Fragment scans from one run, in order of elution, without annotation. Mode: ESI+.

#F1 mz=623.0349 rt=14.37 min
(331.954,12)|(393.969,18)|(415.975,9)|(455.986,20)|(475.991,19)|(477.989,30)|(540.005,97)|(541.006,10)|(558.018,30)|(623.031,100)

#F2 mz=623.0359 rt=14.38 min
(331.956,11)|(393.969,27)|(413.974,12)|(415.972,13)|(455.987,20)|(475.993,16)|(477.989,38)|(540.005,94)|(558.017,36)|(623.032,100)

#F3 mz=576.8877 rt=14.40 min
(133.086,13)|(177.114,10)|(419.223,6)|(421.234,7)|(518.330,6)|(551.364,6)|(573.386,10)|(573.872,15)|(574.380,12)|(576.885,100)

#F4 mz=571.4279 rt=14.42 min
(111.072,31)|(133.084,56)|(144.083,19)|(177.114,100)|(188.099,19)|(195.779,16)|(221.136,54)|(365.130,17)|(377.213,19)|(569.320,17)

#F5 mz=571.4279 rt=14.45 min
(133.085,37)|(155.100,30)|(175.097,25)|(177.111,100)|(221.138,20)|(337.103,37)|(377.217,21)|(441.319,19)|(525.298,27)|(556.077,19)

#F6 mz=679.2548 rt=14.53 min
(130.986,3)|(147.005,3)|(337.106,40)|(337.150,3)|(338.108,12)|(365.136,100)|(366.139,28)|(367.141,10)|(544.878,4)|(618.431,3)

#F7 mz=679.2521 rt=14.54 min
(243.097,7)|(283.016,3)|(337.105,41)|(338.103,4)|(339.108,6)|(365.081,6)|(365.135,100)|(366.137,17)|(496.874,3)|(584.890,3)

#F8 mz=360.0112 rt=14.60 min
(105.035,65)|(149.061,22)|(163.075,100)|(164.080,16)|(215.027,11)|(229.075,9)|(240.034,9)|(294.937,8)|(325.656,9)|(338.001,14)

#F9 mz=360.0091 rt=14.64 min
(105.035,17)|(149.060,14)|(163.077,100)|(164.080,21)|(238.122,5)|(277.898,6)|(298.001,5)|(303.895,6)|(310.982,11)|(339.025,5)

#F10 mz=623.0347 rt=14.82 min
(331.953,12)|(393.971,26)|(413.977,15)|(415.972,12)|(455.987,21)|(475.994,25)|(477.989,41)|(540.005,100)|(558.016,33)|(623.031,96)

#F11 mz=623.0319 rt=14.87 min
(331.952,11)|(393.969,23)|(413.977,15)|(415.972,16)|(455.987,20)|(475.992,17)|(477.989,33)|(540.005,87)|(558.016,30)|(623.033,100)

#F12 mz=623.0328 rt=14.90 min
(393.969,25)|(413.977,16)|(415.974,15)|(455.987,26)|(475.995,22)|(477.989,43)|(540.007,100)|(541.007,14)|(558.015,32)|(623.033,100)

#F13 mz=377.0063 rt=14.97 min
(105.032,11)|(149.060,100)|(186.958,9)|(236.908,9)|(241.016,7)|(254.931,8)|(290.990,7)|(306.943,7)|(317.101,7)|(341.357,10)

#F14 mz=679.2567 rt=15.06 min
(320.206,3)|(337.105,58)|(338.109,10)|(365.048,3)|(365.137,100)|(365.249,4)|(366.140,21)|(367.139,6)|(557.605,3)|(622.029,4)

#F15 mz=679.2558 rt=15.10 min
(301.153,3)|(337.104,64)|(338.109,7)|(339.108,3)|(365.133,100)|(366.059,3)|(366.137,34)|(367.134,4)|(387.080,3)|(622.023,3)

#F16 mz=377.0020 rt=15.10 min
(97.105,7)|(105.033,17)|(133.976,15)|(149.058,100)|(150.058,10)|(158.968,7)|(204.925,7)|(247.945,7)|(306.833,7)|(316.999,7)

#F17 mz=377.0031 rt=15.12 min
(105.033,27)|(133.973,6)|(149.059,100)|(150.062,9)|(257.255,6)|(283.815,6)|(291.940,6)|(320.940,5)|(324.888,6)|(352.927,5)

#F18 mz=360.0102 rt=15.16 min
(105.035,69)|(149.061,33)|(150.058,8)|(163.075,100)|(164.079,23)|(278.890,6)|(298.002,6)|(301.008,7)|(336.857,6)|(337.372,6)

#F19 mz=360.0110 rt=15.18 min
(105.034,48)|(106.038,16)|(149.060,18)|(150.064,6)|(163.076,100)|(164.082,21)|(165.085,4)|(179.030,4)|(307.978,5)|(329.842,5)

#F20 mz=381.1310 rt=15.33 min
(123.080,8)|(126.097,9)|(151.056,8)|(154.005,7)|(225.157,7)|(253.973,7)|(284.971,7)|(337.059,7)|(351.877,6)|(381.130,100)

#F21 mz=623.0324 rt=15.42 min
(331.952,11)|(393.972,23)|(413.975,13)|(415.970,12)|(455.985,17)|(475.994,24)|(477.988,31)|(540.006,88)|(558.017,30)|(623.032,100)

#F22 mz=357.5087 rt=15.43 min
(98.967,7)|(105.034,100)|(149.059,20)|(163.076,64)|(167.017,8)|(167.937,10)|(276.343,7)|(290.992,8)|(318.001,7)|(335.204,7)

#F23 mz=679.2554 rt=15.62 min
(140.060,3)|(317.210,3)|(337.105,52)|(338.109,8)|(365.136,100)|(366.136,15)|(367.141,4)|(407.054,3)|(546.779,4)|(622.027,4)

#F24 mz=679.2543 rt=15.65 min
(243.097,5)|(250.979,3)|(337.104,69)|(338.110,8)|(365.136,100)|(366.137,36)|(405.871,4)|(438.401,4)|(622.046,4)|(649.982,5)

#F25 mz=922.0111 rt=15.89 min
(337.104,9)|(380.090,9)|(622.035,18)|(644.003,8)|(661.636,6)|(685.609,9)|(689.826,7)|(740.107,8)|(846.902,7)|(922.016,100)

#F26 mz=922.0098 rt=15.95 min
(233.184,6)|(305.242,12)|(482.858,7)|(489.814,6)|(550.875,6)|(622.032,12)|(644.015,9)|(654.694,6)|(723.257,7)|(922.008,100)

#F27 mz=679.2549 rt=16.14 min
(337.104,35)|(338.109,10)|(365.135,100)|(366.136,15)|(367.140,13)|(400.976,4)|(421.816,4)|(423.837,4)|(600.263,3)|(622.033,8)

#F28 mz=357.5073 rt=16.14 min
(95.058,5)|(105.034,49)|(149.063,20)|(163.075,100)|(189.052,5)|(274.901,5)|(282.925,5)|(303.867,7)|(333.855,5)|(334.007,5)

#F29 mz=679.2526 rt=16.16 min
(149.060,3)|(243.113,3)|(337.103,37)|(338.055,4)|(338.113,5)|(365.136,100)|(366.142,25)|(514.785,4)|(545.729,4)|(622.018,7)

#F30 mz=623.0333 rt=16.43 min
(331.953,12)|(393.971,24)|(413.977,11)|(455.987,20)|(475.992,23)|(477.989,37)|(540.006,94)|(541.006,11)|(558.015,31)|(623.033,100)

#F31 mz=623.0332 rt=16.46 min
(331.954,12)|(393.970,23)|(413.977,15)|(415.972,14)|(455.986,20)|(475.993,23)|(477.986,35)|(540.005,91)|(558.017,29)|(623.032,100)

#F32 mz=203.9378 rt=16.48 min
(130.926,11)|(148.938,10)|(149.905,19)|(166.948,11)|(167.913,25)|(168.927,14)|(184.956,19)|(185.929,13)|(186.930,19)|(203.937,100)

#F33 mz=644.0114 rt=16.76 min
(149.057,23)|(150.062,10)|(367.821,7)|(374.362,8)|(471.444,8)|(492.760,7)|(562.024,8)|(602.020,8)|(603.035,7)|(644.009,100)

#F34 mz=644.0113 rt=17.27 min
(149.058,18)|(302.914,7)|(370.995,6)|(374.938,6)|(391.040,7)|(460.911,7)|(494.420,7)|(602.025,7)|(638.987,6)|(644.012,100)

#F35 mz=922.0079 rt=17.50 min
(281.026,6)|(612.700,4)|(618.918,4)|(623.029,5)|(676.797,4)|(680.727,5)|(713.658,4)|(789.996,4)|(855.684,4)|(922.014,100)

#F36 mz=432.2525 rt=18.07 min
(109.042,15)|(137.071,100)|(149.060,16)|(182.129,46)|(183.131,20)|(221.160,13)|(222.151,15)|(249.156,22)|(388.173,10)|(432.252,70)

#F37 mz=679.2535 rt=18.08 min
(164.080,6)|(174.099,6)|(337.105,40)|(365.136,100)|(366.140,43)|(382.030,9)|(409.971,6)|(535.111,5)|(572.823,6)|(622.034,8)

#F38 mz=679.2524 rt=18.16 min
(176.065,5)|(293.020,4)|(337.104,71)|(338.110,15)|(351.112,5)|(365.136,100)|(366.136,26)|(519.131,4)|(520.107,4)|(553.078,6)

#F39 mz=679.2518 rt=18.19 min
(337.104,35)|(339.107,7)|(358.969,3)|(365.136,100)|(365.325,3)|(366.141,18)|(492.480,4)|(519.107,6)|(554.091,3)|(622.039,3)

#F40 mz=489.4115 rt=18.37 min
(155.056,6)|(189.014,7)|(278.144,7)|(287.214,9)|(289.971,6)|(444.349,100)|(445.354,36)|(446.209,8)|(448.242,7)|(489.411,29)

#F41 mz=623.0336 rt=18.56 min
(331.954,10)|(393.970,21)|(413.977,13)|(415.972,15)|(455.989,20)|(475.995,21)|(477.990,34)|(540.005,81)|(558.015,23)|(623.032,100)

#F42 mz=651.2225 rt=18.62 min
(173.135,2)|(184.074,13)|(185.090,2)|(337.105,100)|(338.110,18)|(339.112,4)|(365.144,6)|(427.176,2)|(467.147,2)|(511.076,3)

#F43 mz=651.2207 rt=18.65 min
(145.104,2)|(175.136,2)|(181.050,2)|(184.072,20)|(219.023,2)|(260.150,2)|(337.104,100)|(338.108,14)|(339.112,3)|(365.137,3)

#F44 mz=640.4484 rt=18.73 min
(133.085,100)|(175.097,24)|(177.112,85)|(199.093,18)|(199.126,20)|(221.140,48)|(327.195,34)|(333.181,24)|(337.105,35)|(377.216,23)

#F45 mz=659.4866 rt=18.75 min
(133.086,100)|(144.076,16)|(164.101,21)|(175.093,13)|(177.111,80)|(221.139,15)|(239.148,14)|(265.161,20)|(385.383,15)|(657.388,14)

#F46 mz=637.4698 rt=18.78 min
(133.084,100)|(155.100,13)|(177.112,93)|(199.123,16)|(221.138,33)|(243.144,13)|(337.103,35)|(341.337,12)|(365.136,14)|(637.467,14)

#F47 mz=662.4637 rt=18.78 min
(113.061,16)|(117.094,24)|(133.083,100)|(144.080,19)|(166.085,24)|(177.113,97)|(221.137,19)|(253.285,18)|(337.108,19)|(377.212,18)

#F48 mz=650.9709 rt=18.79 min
(133.086,6)|(177.088,3)|(177.114,10)|(336.222,2)|(337.104,100)|(338.107,18)|(339.107,2)|(365.144,4)|(371.165,2)|(620.403,2)

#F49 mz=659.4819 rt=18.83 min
(131.069,14)|(133.086,93)|(144.076,16)|(155.102,15)|(177.111,100)|(188.103,18)|(221.140,18)|(283.171,19)|(327.198,14)|(341.340,14)

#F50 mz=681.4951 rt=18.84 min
(117.087,8)|(124.080,11)|(133.086,50)|(175.093,9)|(177.113,43)|(221.138,9)|(337.104,44)|(338.110,8)|(365.135,100)|(366.139,22)

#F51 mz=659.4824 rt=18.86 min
(133.086,100)|(144.085,11)|(166.092,14)|(177.113,71)|(221.138,30)|(283.175,15)|(327.204,11)|(377.210,12)|(421.254,17)|(659.492,12)

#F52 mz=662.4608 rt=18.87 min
(133.086,100)|(144.079,13)|(166.089,17)|(175.091,22)|(177.112,72)|(188.102,23)|(221.137,36)|(239.154,16)|(283.175,19)|(341.344,14)

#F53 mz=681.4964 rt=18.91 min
(133.086,100)|(144.079,24)|(175.096,12)|(177.112,60)|(221.138,42)|(265.167,12)|(309.191,11)|(337.110,43)|(365.136,87)|(366.137,22)

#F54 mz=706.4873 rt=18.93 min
(133.084,91)|(166.090,37)|(177.113,84)|(188.104,33)|(221.136,50)|(283.175,27)|(365.140,53)|(528.426,100)|(546.432,35)|(703.501,27)

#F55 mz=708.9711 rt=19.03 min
(133.086,25)|(166.088,14)|(177.113,20)|(188.102,14)|(210.117,10)|(221.143,9)|(377.209,9)|(706.489,8)|(706.987,10)|(708.964,100)

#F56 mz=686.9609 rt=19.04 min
(133.087,25)|(144.077,10)|(166.091,19)|(175.094,9)|(177.112,26)|(188.105,12)|(210.120,10)|(283.174,12)|(377.214,13)|(686.952,100)

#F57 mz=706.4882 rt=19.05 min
(133.086,100)|(144.077,21)|(166.089,17)|(175.096,21)|(177.111,77)|(188.102,26)|(221.136,35)|(365.136,19)|(377.214,21)|(706.490,26)

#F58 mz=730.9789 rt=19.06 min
(133.086,35)|(144.079,16)|(166.090,17)|(177.110,21)|(188.100,14)|(210.119,14)|(221.138,12)|(283.176,13)|(728.499,11)|(730.977,100)

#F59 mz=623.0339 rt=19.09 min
(331.952,9)|(393.972,13)|(413.978,15)|(455.989,17)|(475.992,14)|(477.989,28)|(540.006,73)|(541.011,9)|(558.014,21)|(623.031,100)

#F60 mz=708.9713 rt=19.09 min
(133.086,26)|(144.077,11)|(166.090,11)|(177.112,14)|(188.103,10)|(210.115,8)|(365.135,10)|(705.988,12)|(706.489,9)|(708.966,100)

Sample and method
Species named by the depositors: Colostethus panamansis
Acquired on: maXis
Sample: medium: R2A broth; setting: ventral skin; extract: ethyl acetate
Data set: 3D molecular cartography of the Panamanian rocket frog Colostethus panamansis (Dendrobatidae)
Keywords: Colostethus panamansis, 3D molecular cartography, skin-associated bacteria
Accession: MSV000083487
